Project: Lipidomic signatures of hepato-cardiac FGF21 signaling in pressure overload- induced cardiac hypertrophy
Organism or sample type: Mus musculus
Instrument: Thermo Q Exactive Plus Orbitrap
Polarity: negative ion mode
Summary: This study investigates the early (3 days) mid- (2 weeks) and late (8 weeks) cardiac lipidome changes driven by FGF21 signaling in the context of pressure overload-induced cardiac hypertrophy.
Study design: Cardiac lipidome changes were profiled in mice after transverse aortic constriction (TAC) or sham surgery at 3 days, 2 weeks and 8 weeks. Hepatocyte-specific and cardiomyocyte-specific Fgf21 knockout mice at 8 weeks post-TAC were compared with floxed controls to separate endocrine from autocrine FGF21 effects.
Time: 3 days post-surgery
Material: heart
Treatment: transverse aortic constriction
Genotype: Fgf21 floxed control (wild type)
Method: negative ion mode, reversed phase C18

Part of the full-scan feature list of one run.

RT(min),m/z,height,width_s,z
14.56,343.8536,1.1e5,6,-
14.56,189.8605,1.1e5,7,-
14.56,183.8552,1.1e5,9,-
14.56,694.6369,1.1e5,5,-
14.56,194.9235,1.1e5,7,-
14.56,210.9161,1.1e5,6,-
14.56,216.8456,1.1e5,7,-
14.56,213.9104,1.0e5,6,-
14.56,828.6272,8.9e4,4,-
14.56,199.8638,8.5e4,6,-
14.56,229.8613,7.5e4,9,-
14.56,261.9143,7.1e4,5,-
14.56,174.8264,6.7e4,5,-
14.57,216.8799,2.9e5,7,-
14.57,153.8674,2.7e5,7,-
14.57,340.9409,2.6e5,6,-
14.57,1035.7653,2.6e5,6,1
14.57,192.9280,2.4e5,20,-
14.57,171.8843,2.4e5,8,-
14.57,219.8748,1.9e5,8,-
14.57,167.8333,1.7e5,6,-
14.57,155.8645,1.7e5,7,-
14.57,197.8514,1.5e5,7,-
14.57,340.8603,1.1e5,6,-
14.57,287.9040,1.1e5,8,-
14.57,283.7820,9.1e4,21,-
14.57,173.8813,8.7e4,11,-
14.57,194.8526,8.7e4,6,-
14.57,218.8752,8.5e4,9,-
14.57,201.1124,7.3e4,11,-
14.57,379.2695,6.8e4,5,-
14.57,244.9171,6.8e4,17,-
14.57,159.0651,6.7e4,42,-
14.60,221.8293,1.8e5,9,-
14.60,198.9036,1.0e5,19,-
14.60,314.8662,9.1e4,13,-
14.60,217.8379,6.7e4,13,-
14.62,786.6398,1.3e5,7,1
14.64,222.8840,2.1e5,7,-
14.65,795.4809,1.1e5,5,2
14.65,245.0044,6.5e4,12,-
14.69,763.6049,1.7e5,4,1
14.70,1004.7708,7.7e4,5,1
14.72,887.7244,2.0e5,7,1
14.72,890.6877,1.9e5,8,1
14.72,203.9402,1.2e5,83,-
14.72,207.1384,9.4e4,15,-
14.72,1441.9194,6.4e4,7,1
14.73,220.8869,3.2e5,3,-
14.73,779.6000,2.4e5,6,1
14.73,222.8840,2.2e5,3,-
14.73,682.6369,2.1e5,4,1
14.73,195.8545,6.7e4,4,-
14.73,212.9971,6.5e4,6,-
14.73,796.6151,6.4e4,3,-
14.74,916.7034,2.6e5,8,1
14.74,262.9954,7.1e4,33,-
14.76,698.6140,1.6e5,4,1
14.76,1467.9351,1.5e5,5,1
14.77,652.6262,1.8e5,3,-
14.77,720.6525,1.6e5,4,1
14.80,1012.7749,2.0e5,6,1
14.80,762.6239,1.9e5,4,1
14.80,726.6632,6.4e4,5,-
14.81,648.6340,1.8e5,4,1
14.81,1038.7890,1.2e5,10,1
14.81,746.4727,1.1e5,6,1
14.81,748.5875,9.9e4,3,-
14.81,806.6209,9.7e4,5,-
14.81,474.2866,6.8e4,11,-
14.81,567.0284,6.6e4,10,-
14.81,607.0420,6.4e4,4,-
14.82,648.6229,1.8e5,4,-
14.82,609.5584,1.4e5,11,-
14.82,678.6413,1.3e5,4,-
14.82,985.7490,1.3e5,5,1
14.82,1096.2985,1.2e5,2,2
14.82,1028.7700,1.2e5,3,1
14.82,265.1482,8.5e4,6,-
14.82,747.6309,7.9e4,6,1
14.84,792.6314,1.0e5,4,1
14.84,746.9741,7.7e4,6,2
14.85,581.5274,1.4e5,12,-
14.87,742.6408,7.6e4,4,1
14.89,720.6527,1.9e5,3,1
14.90,473.2832,1.4e5,11,-
14.90,817.6522,1.2e5,3,1
14.90,698.6140,8.9e4,3,1
14.91,784.4882,9.3e4,5,2
14.91,1037.7814,8.1e4,5,-
14.92,1011.7655,9.9e4,10,-
14.92,192.9886,8.3e4,5,-
14.92,212.9975,6.8e4,5,-
14.93,1056.8024,2.1e5,5,1
14.93,1393.9189,1.1e5,7,1
14.93,234.8197,9.3e4,6,-
14.94,220.8869,2.0e5,3,-
14.94,1156.7286,7.2e4,3,1
14.96,1419.9353,3.1e5,5,1
14.97,759.4799,1.2e5,5,2
